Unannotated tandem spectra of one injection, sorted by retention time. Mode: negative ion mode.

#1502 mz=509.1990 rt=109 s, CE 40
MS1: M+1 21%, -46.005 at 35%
78.905,"220"
89.023,"302"
300.960,"409"
301.004,"999"
445.190,"631"

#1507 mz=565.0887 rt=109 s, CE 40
114.857,"568"
276.839,"668"
300.993,"916"
324.357,"640"
486.657,"597"
565.092,"999"

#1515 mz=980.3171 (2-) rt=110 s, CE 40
148.041,"299"
187.544,"268"
221.505,"489"
221.527,"515"
300.984,"999"
301.043,"252"
403.855,"242"
601.738,"268"
710.262,"273"
807.678,"291"
1027.907,"295"
1352.174,"303"

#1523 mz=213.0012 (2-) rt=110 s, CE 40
56.239,"57"
59.353,"67"
62.407,"97"
72.992,"71"
86.969,"106"
87.008,"999"
96.969,"122"
114.056,"68"
117.730,"65"
127.000,"353"
136.986,"81"
151.002,"146"
154.997,"108"
168.940,"119"
169.013,"110"
194.996,"62"
213.002,"108"
214.887,"707"
227.340,"59"
255.126,"59"
300.973,"120"
301.012,"111"

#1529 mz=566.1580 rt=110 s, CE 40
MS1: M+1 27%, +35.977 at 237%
61.985,"221"
61.987,"999"
220.163,"964"
243.052,"197"
243.183,"215"
485.951,"246"
538.559,"225"

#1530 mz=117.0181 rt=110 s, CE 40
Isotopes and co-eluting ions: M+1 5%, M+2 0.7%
62.356,"999"
78.410,"826"
113.748,"855"

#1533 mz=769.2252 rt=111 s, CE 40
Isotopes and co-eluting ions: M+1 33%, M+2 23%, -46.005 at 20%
77.889,"201"
166.117,"204"
216.199,"999"
216.226,"933"
300.996,"474"

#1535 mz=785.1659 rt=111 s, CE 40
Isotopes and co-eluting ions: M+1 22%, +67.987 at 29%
96.959,"199"
113.860,"217"
254.912,"204"
300.992,"999"
375.869,"216"

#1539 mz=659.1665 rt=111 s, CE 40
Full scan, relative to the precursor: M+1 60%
52.006,"263"
196.120,"288"
300.972,"999"
301.013,"565"
321.884,"329"
349.178,"290"
517.104,"278"

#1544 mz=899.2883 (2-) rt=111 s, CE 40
128.961,"80"
213.389,"677"
213.415,"999"
300.994,"483"
396.838,"92"
517.748,"87"
606.950,"83"
851.387,"124"
1007.042,"84"

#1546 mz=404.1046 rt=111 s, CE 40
61.987,"417"
73.963,"52"
78.958,"108"
96.959,"999"
179.883,"55"
215.106,"649"
248.951,"51"
300.970,"82"
301.005,"117"
346.062,"55"

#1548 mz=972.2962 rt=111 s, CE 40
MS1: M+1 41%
129.939,"248"
158.828,"266"
300.958,"485"
301.004,"999"
886.176,"305"

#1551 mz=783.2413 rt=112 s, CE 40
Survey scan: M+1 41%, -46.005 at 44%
192.836,"316"
207.156,"328"
220.015,"484"
220.042,"999"
300.995,"314"

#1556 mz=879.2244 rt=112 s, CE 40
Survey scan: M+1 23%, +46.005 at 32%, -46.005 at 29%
114.861,"138"
153.804,"149"
300.997,"999"
394.787,"160"
447.776,"145"
448.857,"142"
617.488,"152"
709.630,"307"

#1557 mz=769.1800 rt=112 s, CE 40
190.196,"186"
191.959,"175"
230.804,"204"
241.771,"165"
300.994,"999"
474.766,"169"
605.650,"168"
647.503,"193"
710.861,"240"

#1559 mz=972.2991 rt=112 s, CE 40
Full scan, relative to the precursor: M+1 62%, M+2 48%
107.089,"279"
114.034,"265"
138.102,"299"
300.980,"999"
301.037,"470"
451.094,"288"
710.305,"286"

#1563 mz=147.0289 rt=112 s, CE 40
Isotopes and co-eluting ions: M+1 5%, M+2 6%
62.382,"999"
91.851,"624"
143.622,"680"

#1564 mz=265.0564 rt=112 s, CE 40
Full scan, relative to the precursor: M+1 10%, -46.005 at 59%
59.013,"484"
71.013,"635"
85.029,"208"
89.024,"454"
101.024,"143"
103.040,"125"
115.003,"999"
119.035,"165"
126.939,"109"
144.091,"101"
152.895,"259"
154.928,"100"
168.180,"113"
186.217,"106"
265.060,"631"

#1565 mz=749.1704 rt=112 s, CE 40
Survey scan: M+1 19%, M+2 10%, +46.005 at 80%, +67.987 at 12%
181.008,"438"
298.055,"444"
298.869,"447"
300.994,"999"
498.706,"486"

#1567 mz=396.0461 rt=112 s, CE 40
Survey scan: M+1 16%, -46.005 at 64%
120.059,"107"
120.975,"95"
167.045,"101"
206.265,"106"
216.209,"999"
229.102,"103"
243.972,"109"
300.995,"290"
304.052,"103"
328.062,"286"
350.040,"480"

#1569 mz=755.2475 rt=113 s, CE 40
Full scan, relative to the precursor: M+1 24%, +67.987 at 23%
62.452,"99"
65.955,"50"
74.869,"58"
91.208,"58"
117.246,"52"
213.366,"102"
213.391,"999"
300.971,"107"
301.011,"126"
306.405,"57"

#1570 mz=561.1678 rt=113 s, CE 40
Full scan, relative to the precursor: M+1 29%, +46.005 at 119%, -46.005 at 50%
75.008,"305"
96.960,"910"
96.969,"290"
248.868,"290"
300.965,"420"
301.011,"305"
301.022,"300"
378.198,"279"
561.175,"999"

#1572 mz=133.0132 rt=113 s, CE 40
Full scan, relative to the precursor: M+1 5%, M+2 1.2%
62.492,"999"
65.780,"352"
67.978,"290"
96.438,"353"
101.428,"435"
110.922,"325"
129.411,"365"

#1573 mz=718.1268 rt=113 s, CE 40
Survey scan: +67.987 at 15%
64.045,"822"
166.204,"999"
283.979,"941"
322.757,"933"

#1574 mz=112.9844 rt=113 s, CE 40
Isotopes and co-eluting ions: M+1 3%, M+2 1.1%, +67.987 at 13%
59.349,"330"
60.017,"300"
62.571,"999"
68.995,"329"
111.079,"360"

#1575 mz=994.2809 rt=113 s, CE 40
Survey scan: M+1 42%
140.114,"73"
155.203,"65"
192.903,"71"
228.917,"92"
300.994,"999"
328.062,"114"
493.201,"80"
569.881,"85"
639.289,"81"
714.357,"286"

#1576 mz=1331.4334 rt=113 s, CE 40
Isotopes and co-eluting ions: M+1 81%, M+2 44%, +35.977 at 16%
243.872,"113"
300.986,"999"
665.215,"205"
709.752,"357"

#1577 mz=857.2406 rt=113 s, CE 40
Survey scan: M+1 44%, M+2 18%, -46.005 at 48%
63.062,"129"
65.003,"140"
105.103,"154"
262.841,"144"
301.000,"999"
488.198,"163"
709.670,"436"

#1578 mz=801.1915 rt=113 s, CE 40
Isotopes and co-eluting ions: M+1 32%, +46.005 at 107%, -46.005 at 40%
206.990,"164"
300.999,"999"
399.216,"165"
415.386,"193"
710.216,"275"

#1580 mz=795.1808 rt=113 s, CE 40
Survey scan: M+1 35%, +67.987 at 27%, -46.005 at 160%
168.191,"290"
300.968,"749"
301.010,"999"
316.020,"285"
634.051,"316"
709.778,"579"

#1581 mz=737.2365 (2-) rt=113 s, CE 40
128.091,"287"
221.482,"315"
221.508,"643"
221.529,"568"
300.901,"295"
300.974,"999"
416.467,"321"
737.239,"515"

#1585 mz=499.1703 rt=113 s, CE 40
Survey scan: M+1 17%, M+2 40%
137.934,"120"
253.091,"123"
300.989,"525"
445.191,"422"
499.174,"999"

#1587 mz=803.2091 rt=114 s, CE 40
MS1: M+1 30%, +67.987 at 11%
179.178,"288"
300.981,"999"
397.136,"323"
427.014,"362"

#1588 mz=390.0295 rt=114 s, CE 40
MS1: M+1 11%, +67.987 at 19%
183.995,"228"
199.972,"201"
241.017,"168"
257.125,"118"
298.039,"291"
300.986,"937"
310.040,"264"
344.023,"999"

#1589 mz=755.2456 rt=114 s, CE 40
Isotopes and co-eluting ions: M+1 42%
262.015,"194"
271.746,"202"
300.974,"999"
301.016,"417"
709.137,"375"
729.581,"250"

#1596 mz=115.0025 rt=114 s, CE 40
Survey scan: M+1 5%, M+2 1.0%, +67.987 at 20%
60.737,"366"
62.393,"785"
63.560,"346"
71.013,"999"
72.893,"400"
104.116,"437"

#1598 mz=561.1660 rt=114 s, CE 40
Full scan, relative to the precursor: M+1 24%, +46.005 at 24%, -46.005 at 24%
78.959,"151"
96.960,"525"
96.969,"256"
217.763,"999"

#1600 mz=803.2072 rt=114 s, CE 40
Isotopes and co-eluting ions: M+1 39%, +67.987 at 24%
159.052,"153"
196.815,"144"
293.829,"155"
301.000,"999"
309.972,"187"
710.368,"362"

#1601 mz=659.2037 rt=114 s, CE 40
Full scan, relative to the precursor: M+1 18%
62.399,"256"
63.928,"191"
69.761,"160"
183.350,"160"
193.574,"181"
215.334,"838"
215.361,"999"
263.538,"166"
300.975,"349"
301.012,"284"

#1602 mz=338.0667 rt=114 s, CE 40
128.035,"610"
175.022,"459"
181.064,"447"
300.974,"999"

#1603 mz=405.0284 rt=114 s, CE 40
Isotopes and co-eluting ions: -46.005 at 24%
77.978,"175"
87.008,"215"
96.959,"803"
111.009,"605"
185.138,"162"
191.020,"999"
227.082,"157"
300.999,"249"
337.081,"245"

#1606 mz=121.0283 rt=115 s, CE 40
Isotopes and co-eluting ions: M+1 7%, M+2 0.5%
62.360,"49"
78.165,"49"
88.561,"50"
121.028,"999"

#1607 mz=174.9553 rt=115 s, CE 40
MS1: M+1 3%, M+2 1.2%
117.018,"21"
118.965,"306"
146.960,"999"
174.955,"151"

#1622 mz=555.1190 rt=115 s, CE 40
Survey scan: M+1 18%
65.946,"233"
87.008,"649"
213.004,"610"
216.880,"815"
216.907,"999"
242.778,"250"
284.268,"223"
300.970,"424"
396.142,"254"
455.090,"240"

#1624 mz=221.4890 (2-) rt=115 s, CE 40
59.013,"180"
62.440,"87"
62.443,"86"
71.013,"76"
75.008,"57"
83.013,"63"
85.029,"95"
89.024,"74"
92.995,"208"
99.045,"85"
101.024,"90"
103.920,"83"
113.001,"123"
131.035,"70"
156.993,"67"
174.919,"125"
192.928,"264"
202.916,"64"
203.056,"68"
206.024,"102"
213.588,"999"
300.991,"302"

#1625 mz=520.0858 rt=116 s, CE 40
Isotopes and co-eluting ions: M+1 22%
87.008,"305"
111.009,"495"
191.021,"999"
276.070,"303"
300.992,"679"
328.062,"368"

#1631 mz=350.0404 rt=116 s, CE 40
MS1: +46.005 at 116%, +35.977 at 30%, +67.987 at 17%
122.006,"92"
128.036,"241"
131.045,"92"
144.046,"128"
150.018,"189"
160.008,"223"
167.045,"199"
181.992,"298"
199.018,"102"
300.998,"202"
304.057,"330"
316.057,"111"
350.041,"999"

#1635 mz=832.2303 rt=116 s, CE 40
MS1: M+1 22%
102.905,"220"
120.000,"188"
191.012,"184"
265.257,"183"
300.962,"376"
301.004,"999"
313.877,"181"
709.783,"309"

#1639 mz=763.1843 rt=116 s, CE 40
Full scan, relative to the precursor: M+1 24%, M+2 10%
96.960,"580"
96.969,"183"
106.901,"127"
112.031,"126"
132.874,"140"
158.954,"131"
217.795,"999"
219.265,"164"
270.048,"134"
300.975,"204"
301.007,"197"
646.590,"141"

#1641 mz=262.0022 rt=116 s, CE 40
77.017,"131"
82.887,"152"
84.045,"187"
103.920,"335"
128.035,"268"
172.006,"999"
172.955,"230"
174.205,"199"
216.947,"244"
234.010,"453"

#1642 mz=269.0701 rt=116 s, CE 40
82.884,"176"
89.006,"283"
114.952,"537"
115.004,"284"
149.028,"342"
150.952,"280"
158.903,"172"
167.040,"609"
172.978,"433"
194.942,"187"
200.974,"653"
222.938,"440"
269.070,"999"

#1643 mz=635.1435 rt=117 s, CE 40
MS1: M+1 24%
164.068,"136"
217.976,"999"
300.974,"187"
388.353,"156"
445.121,"154"

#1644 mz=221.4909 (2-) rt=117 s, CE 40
56.980,"137"
59.013,"333"
62.380,"160"
71.013,"244"
92.996,"431"
99.044,"118"
101.024,"234"
103.920,"114"
111.767,"103"
112.995,"102"
113.002,"365"
156.993,"164"
158.876,"120"
191.001,"110"
192.928,"515"
202.913,"104"
206.024,"179"
208.472,"104"
216.888,"999"
300.976,"127"
301.009,"161"
402.681,"116"

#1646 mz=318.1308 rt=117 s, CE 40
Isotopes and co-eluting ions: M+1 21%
63.980,"309"
128.035,"575"
161.894,"391"
251.816,"331"
300.984,"667"
318.134,"999"

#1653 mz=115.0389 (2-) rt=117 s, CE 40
69.985,"140"
70.593,"146"
71.013,"305"
121.768,"167"
191.981,"157"
215.866,"550"
215.889,"999"
215.909,"316"
220.276,"148"

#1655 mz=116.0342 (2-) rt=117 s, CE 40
62.532,"999"
96.319,"467"
99.030,"473"
102.793,"467"
164.891,"460"
181.204,"458"
216.691,"485"
229.541,"477"

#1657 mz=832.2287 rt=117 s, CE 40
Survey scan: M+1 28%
222.137,"245"
301.001,"999"
307.089,"316"
791.523,"305"

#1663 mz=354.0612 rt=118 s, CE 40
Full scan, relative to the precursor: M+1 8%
80.965,"325"
99.057,"90"
128.035,"159"
143.047,"207"
215.078,"103"
215.113,"267"
215.120,"266"
215.156,"87"
215.266,"105"
215.861,"200"
215.884,"490"
215.905,"124"
225.021,"122"
233.246,"85"
261.033,"90"
272.094,"77"
301.000,"237"
336.056,"129"
349.120,"92"
354.061,"999"

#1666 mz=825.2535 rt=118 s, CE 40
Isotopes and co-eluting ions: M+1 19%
66.881,"165"
169.074,"155"
232.967,"150"
300.995,"999"
441.920,"183"
710.344,"308"
774.292,"183"

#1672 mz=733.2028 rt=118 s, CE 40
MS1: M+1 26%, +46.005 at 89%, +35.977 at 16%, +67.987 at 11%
53.068,"156"
70.002,"168"
181.818,"157"
215.812,"184"
215.852,"190"
215.874,"999"
215.896,"871"
215.927,"185"
247.122,"176"
300.964,"297"
301.003,"895"
710.302,"194"

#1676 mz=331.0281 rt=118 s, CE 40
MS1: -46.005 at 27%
87.008,"260"
96.868,"207"
111.009,"649"
175.216,"216"
191.019,"999"
204.001,"206"
300.982,"354"

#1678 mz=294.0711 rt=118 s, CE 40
52.568,"181"
55.395,"172"
59.894,"198"
62.465,"309"
221.057,"325"
294.071,"999"

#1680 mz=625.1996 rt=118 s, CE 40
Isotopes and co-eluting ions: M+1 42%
234.174,"488"
241.766,"501"
300.993,"999"
301.044,"559"

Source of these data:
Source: Triticum aestivum
MS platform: Thermo Q Exactive HF-X Orbitrap
Preparation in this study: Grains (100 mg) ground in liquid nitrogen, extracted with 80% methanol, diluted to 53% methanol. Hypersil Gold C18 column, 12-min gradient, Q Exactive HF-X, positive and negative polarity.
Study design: Two high-quality wheat cultivars with different processing quality were compared by untargeted metabolomics of mature grains. The design compares cultivar ZM7698 with ZM22 (the control), with six replicates each, in positive and negative ionisation modes.
Extract: 80% methanol
Strain: Zhengmai 7698
Material: grain
Method: negative polarity, C18
Dataset: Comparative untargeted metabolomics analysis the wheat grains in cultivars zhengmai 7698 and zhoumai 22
